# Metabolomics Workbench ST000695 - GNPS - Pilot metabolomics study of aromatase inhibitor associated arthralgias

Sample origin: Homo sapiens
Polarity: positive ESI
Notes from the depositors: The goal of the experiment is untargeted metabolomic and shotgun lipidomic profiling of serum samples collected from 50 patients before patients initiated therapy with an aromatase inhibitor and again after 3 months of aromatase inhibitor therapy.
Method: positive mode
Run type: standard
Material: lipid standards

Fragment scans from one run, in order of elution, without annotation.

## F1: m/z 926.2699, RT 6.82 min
355.0681, 12.3%
357.0706, 6.6%
371.0994, 11.4%
372.0988, 5.4%
373.1000, 6.4%
429.0883, 8.2%
431.0850, 6.9%
447.1170, 5.5%
891.2335, 11.6%
926.2673, 100.0%

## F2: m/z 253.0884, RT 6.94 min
59.0630, 45.0%
116.9679, 65.0%
134.9785, 5.0%
195.0359, 100.0%
253.0902, 13.0%

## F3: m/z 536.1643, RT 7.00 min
147.0650, 9.2%
221.0824, 5.4%
281.0511, 74.5%
299.0620, 8.9%
326.9655, 13.3%
341.0183, 10.2%
415.0366, 23.7%
503.1066, 36.1%
519.1385, 22.8%
536.1653, 100.0%

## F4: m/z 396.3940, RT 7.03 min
59.0630, 100.0%
101.0604, 32.1%
113.1327, 5.1%
149.0232, 73.7%
217.1436, 6.0%
249.0773, 9.6%
261.1461, 9.0%
351.2477, 7.2%
379.2141, 45.7%
396.3968, 43.6%

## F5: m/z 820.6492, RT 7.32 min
184.0733, 12.2%
762.5999, 100.0%
820.6523, 16.9%

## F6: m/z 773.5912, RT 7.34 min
184.0741, 19.7%
579.5330, 5.1%
601.5167, 5.8%
725.5053, 14.1%
762.6004, 100.0%
763.5928, 6.1%
773.5934, 18.1%

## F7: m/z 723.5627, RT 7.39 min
580.5385, 25.3%
581.5413, 18.9%
582.5438, 100.0%
723.5639, 78.4%

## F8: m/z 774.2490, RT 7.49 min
184.0735, 7.7%
281.0504, 8.9%
341.0179, 12.2%
355.0701, 39.0%
371.1018, 42.0%
429.0897, 16.1%
445.1206, 25.2%
762.6002, 25.3%
763.6039, 27.2%
774.2545, 100.0%

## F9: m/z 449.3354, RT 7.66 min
59.0631, 72.2%
116.9666, 4.9%
195.0401, 14.3%
255.0037, 12.2%
255.0566, 3.6%
326.9352, 8.3%
449.3389, 100.0%

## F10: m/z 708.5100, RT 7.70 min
439.2046, 3.8%
495.2657, 18.9%
551.3277, 26.0%
607.3909, 37.3%
663.4529, 76.9%
708.5111, 100.0%

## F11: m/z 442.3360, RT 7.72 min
59.0512, 13.8%
117.0898, 11.0%
175.1327, 14.8%
233.1721, 20.2%
291.2177, 6.3%
382.1876, 7.5%
407.2468, 6.5%
425.3127, 100.0%
425.3947, 7.3%
442.3373, 93.9%

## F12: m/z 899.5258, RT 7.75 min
195.0352, 27.4%
237.0835, 100.0%
705.5272, 5.9%
899.5283, 97.2%

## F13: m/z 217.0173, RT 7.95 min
83.0496, 2.9%
98.9765, 2.9%
111.0447, 4.9%
115.9638, 2.4%
133.9745, 2.9%
155.0705, 11.4%
157.9753, 2.5%
173.0810, 12.5%
175.9849, 9.7%
217.0180, 100.0%

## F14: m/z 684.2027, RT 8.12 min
207.0325, 5.9%
221.0849, 14.4%
266.9997, 5.7%
281.0515, 8.9%
341.0189, 43.6%
355.0709, 36.2%
359.0293, 5.4%
400.9852, 6.3%
429.0893, 73.6%
684.2012, 100.0%

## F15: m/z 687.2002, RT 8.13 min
341.0181, 3.9%
342.0181, 5.7%
343.0165, 6.9%
344.0166, 5.4%
356.0714, 4.0%
357.0670, 5.1%
430.0898, 8.4%
431.0877, 10.3%
432.0875, 13.9%
687.2020, 100.0%

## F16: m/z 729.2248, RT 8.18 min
59.0624, 15.0%
60.0671, 1.7%
195.0347, 1.1%
448.9854, 1.2%
456.3541, 1.2%
524.4820, 1.3%
729.2236, 100.0%

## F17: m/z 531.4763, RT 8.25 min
149.0590, 62.1%
167.0703, 26.3%
195.0384, 40.8%
237.0847, 56.5%
295.1346, 43.3%
337.1117, 29.2%
451.4508, 30.1%
475.4114, 96.5%
514.3784, 35.1%
531.4686, 100.0%

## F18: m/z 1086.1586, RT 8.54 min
668.9563, 3.1%
742.9732, 4.7%
788.8893, 3.7%
802.9406, 4.6%
876.9598, 12.5%
891.0113, 6.3%
965.0305, 37.7%
1053.1027, 58.3%
1069.1321, 40.8%
1086.1599, 100.0%

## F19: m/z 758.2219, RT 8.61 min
147.0654, 4.8%
221.0844, 11.4%
281.0516, 45.9%
299.0621, 7.3%
341.0187, 23.7%
355.0707, 19.6%
415.0373, 19.1%
429.0894, 31.3%
503.1078, 43.7%
758.2197, 100.0%

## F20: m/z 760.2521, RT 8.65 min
281.0517, 100.0%
282.0520, 39.5%
283.0496, 55.7%
341.0182, 37.6%
343.0164, 34.6%
429.0884, 35.4%
431.0873, 55.1%
503.1076, 35.4%
504.1091, 33.7%
505.1061, 99.7%

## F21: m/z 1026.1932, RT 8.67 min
221.0846, 3.2%
608.9875, 3.0%
728.9220, 4.7%
742.9745, 6.5%
816.9903, 14.4%
831.0450, 5.4%
905.0598, 32.2%
993.1325, 32.8%
1009.1647, 11.4%
1026.1906, 100.0%

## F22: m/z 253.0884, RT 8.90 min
59.0630, 38.7%
116.9681, 60.3%
134.9787, 5.0%
195.0361, 100.0%
253.0895, 13.3%

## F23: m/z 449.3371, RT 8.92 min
59.0632, 100.0%
195.0382, 30.2%
293.0107, 9.2%
347.2192, 10.1%
388.9715, 4.4%
389.0558, 13.3%
414.2890, 41.2%
431.0036, 11.2%
431.1559, 11.2%
449.3319, 85.4%

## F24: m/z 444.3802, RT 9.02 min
59.0627, 53.3%
133.0863, 11.3%
185.1183, 10.5%
250.1799, 11.6%
315.1796, 53.0%
347.3173, 9.9%
399.2494, 15.4%
427.3040, 100.0%
427.3727, 28.6%
444.3762, 90.5%

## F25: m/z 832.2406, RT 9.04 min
221.0848, 13.6%
281.0523, 22.6%
341.0191, 8.9%
355.0707, 60.2%
415.0380, 9.8%
429.0899, 14.6%
503.1091, 14.2%
577.1273, 7.0%
815.2125, 3.9%
832.2391, 100.0%

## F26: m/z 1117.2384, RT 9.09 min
817.9951, 11.7%
832.0476, 7.0%
905.0521, 6.3%
906.0599, 38.1%
993.1307, 6.9%
994.1343, 62.4%
1009.1651, 9.2%
1010.1677, 81.4%
1100.2191, 12.4%
1117.2418, 100.0%

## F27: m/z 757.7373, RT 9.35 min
83.0876, 1.9%
100.1130, 30.3%
337.2416, 7.5%
338.2444, 4.8%
355.2596, 1.4%
356.2555, 1.3%
697.5887, 23.7%
715.5914, 1.3%
757.7437, 100.0%

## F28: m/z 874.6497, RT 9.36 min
217.0177, 48.4%
680.6207, 100.0%
874.6475, 90.3%

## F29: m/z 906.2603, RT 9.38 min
221.0847, 9.3%
281.0519, 10.3%
295.1038, 3.8%
341.0190, 11.8%
355.0708, 33.4%
415.0368, 3.5%
429.0892, 46.5%
503.1082, 5.3%
889.2322, 3.9%
906.2570, 100.0%

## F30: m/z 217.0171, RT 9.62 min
83.0519, 4.8%
111.0445, 4.7%
115.9612, 3.8%
133.9762, 4.6%
155.0694, 12.8%
157.9755, 3.6%
173.0787, 9.4%
175.9859, 10.8%
199.0943, 2.4%
217.0179, 100.0%

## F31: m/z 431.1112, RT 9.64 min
116.9675, 15.3%
195.0359, 63.3%
237.0833, 100.0%
431.1127, 11.5%

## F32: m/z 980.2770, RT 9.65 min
221.0840, 6.5%
281.0512, 14.1%
295.1034, 2.9%
341.0181, 7.0%
355.0701, 17.5%
415.0363, 4.3%
429.0885, 26.1%
503.1071, 21.8%
963.2507, 4.1%
980.2748, 100.0%

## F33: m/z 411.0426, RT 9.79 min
195.0364, 12.6%
217.0166, 100.0%
411.0450, 21.8%

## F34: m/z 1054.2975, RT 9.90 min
221.0845, 6.9%
281.0515, 11.0%
341.0186, 4.3%
355.0704, 25.9%
415.0366, 3.6%
429.0889, 16.7%
503.1081, 15.3%
577.1259, 4.5%
1037.2695, 6.2%
1054.2939, 100.0%

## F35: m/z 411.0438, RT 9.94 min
195.0356, 11.3%
217.0176, 100.0%
411.0476, 20.7%

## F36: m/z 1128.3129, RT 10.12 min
221.0841, 5.6%
281.0510, 6.8%
295.1029, 3.4%
341.0180, 3.3%
355.0700, 18.8%
429.0883, 21.4%
503.1070, 8.8%
577.1246, 2.9%
1111.2867, 7.5%
1128.3109, 100.0%

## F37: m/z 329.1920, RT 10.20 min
98.9842, 4.3%
195.0357, 3.9%
269.1872, 5.4%
287.2280, 3.4%
294.9100, 2.9%
310.9765, 5.9%
310.9986, 3.4%
312.2161, 4.5%
312.3329, 10.3%
329.1937, 100.0%

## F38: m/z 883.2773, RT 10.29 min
578.8174, 18.8%
579.8256, 19.7%
580.8001, 1.1%
580.8287, 10.9%
581.8290, 7.5%
610.8723, 7.0%
611.8802, 10.3%
612.8838, 6.4%
613.8862, 2.9%
883.2788, 100.0%

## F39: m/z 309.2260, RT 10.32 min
59.0531, 58.9%
101.0606, 36.8%
116.9691, 36.0%
195.0394, 100.0%
196.0346, 56.0%
204.9834, 64.4%
222.9891, 39.8%
249.0263, 36.8%
291.2259, 56.8%
291.9898, 45.5%

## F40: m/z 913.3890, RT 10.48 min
607.8532, 9.0%
608.8594, 90.2%
609.8661, 100.0%
610.8718, 86.9%
611.8781, 62.9%
612.8846, 39.0%
613.8910, 16.2%

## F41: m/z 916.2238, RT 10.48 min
610.8725, 24.6%
611.8769, 100.0%
612.8832, 94.1%
613.8903, 59.2%
614.8955, 9.8%
913.3948, 4.3%

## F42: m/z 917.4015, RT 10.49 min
610.9058, 5.0%
611.8784, 30.6%
612.8824, 100.0%
613.8886, 75.7%
614.8960, 22.1%
914.3954, 4.8%

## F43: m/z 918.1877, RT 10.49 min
611.9019, 6.1%
612.8840, 34.7%
613.8887, 100.0%
614.8963, 31.1%
615.5153, 5.0%
615.8951, 6.7%
915.4034, 4.1%

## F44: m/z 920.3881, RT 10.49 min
613.8911, 48.3%
614.8934, 95.9%
615.8962, 100.0%
616.9006, 6.5%

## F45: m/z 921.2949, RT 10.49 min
613.8906, 3.3%
614.8942, 11.9%
615.8980, 19.8%
616.9009, 16.8%
921.3036, 100.0%

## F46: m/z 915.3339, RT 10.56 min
609.8665, 5.8%
610.8730, 52.7%
611.8797, 54.5%
612.8856, 35.8%
613.8914, 13.9%
915.3312, 100.0%

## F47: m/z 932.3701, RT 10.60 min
611.8785, 10.4%
612.8843, 10.5%
613.8902, 3.9%
626.8965, 1.9%
627.9067, 23.2%
628.9131, 19.9%
629.9175, 6.6%
932.3656, 100.0%

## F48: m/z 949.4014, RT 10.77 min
612.8863, 15.2%
613.8937, 9.0%
643.9395, 2.7%
644.9448, 30.7%
645.9496, 14.8%
646.9575, 1.4%
949.4033, 100.0%

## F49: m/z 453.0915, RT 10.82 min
217.0168, 30.0%
259.0646, 100.0%
332.9566, 6.6%
453.0915, 33.9%

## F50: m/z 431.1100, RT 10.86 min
116.9674, 13.4%
195.0356, 62.2%
237.0829, 100.0%
431.1119, 10.7%

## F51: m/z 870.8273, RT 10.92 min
579.5318, 4.1%
580.5377, 16.0%
581.5408, 40.1%
582.5446, 55.9%
583.5476, 34.8%
870.8303, 100.0%

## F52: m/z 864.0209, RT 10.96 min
563.4982, 88.3%
564.4983, 100.0%
575.4966, 24.6%
576.5060, 23.5%
578.5036, 33.0%
579.5353, 18.8%
592.5543, 85.7%
603.5275, 33.7%
604.5332, 28.9%
618.5891, 39.0%

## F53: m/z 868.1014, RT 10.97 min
579.5320, 79.6%
580.5361, 100.0%
582.1134, 4.6%

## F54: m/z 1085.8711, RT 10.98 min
195.0355, 10.4%
237.0834, 100.0%
871.7718, 4.5%
1085.8635, 18.3%

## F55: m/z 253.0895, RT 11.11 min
59.0635, 41.1%
116.9688, 63.7%
134.9787, 5.2%
195.0366, 100.0%
253.0899, 15.1%

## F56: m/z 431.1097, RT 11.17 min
116.9680, 15.4%
195.0360, 64.9%
237.0829, 100.0%
431.1132, 8.3%

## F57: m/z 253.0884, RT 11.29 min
59.0631, 40.1%
116.9678, 58.0%
134.9787, 5.2%
195.0363, 100.0%
253.0910, 9.8%

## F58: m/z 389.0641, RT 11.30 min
116.9678, 25.1%
195.0356, 100.0%
371.0518, 19.5%
389.0623, 7.0%

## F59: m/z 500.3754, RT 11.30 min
59.0517, 7.0%
117.0905, 7.3%
175.1311, 11.1%
233.1689, 5.9%
291.2185, 7.9%
309.2343, 4.5%
440.1389, 5.4%
483.3507, 77.3%
483.4427, 7.4%
500.3755, 100.0%

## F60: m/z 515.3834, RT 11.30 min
59.0632, 13.4%
195.0324, 16.7%
217.0165, 7.5%
237.0862, 18.4%
321.2381, 12.0%
455.0002, 24.2%
455.2123, 7.5%
498.3383, 9.8%
498.4646, 25.5%
515.3821, 100.0%
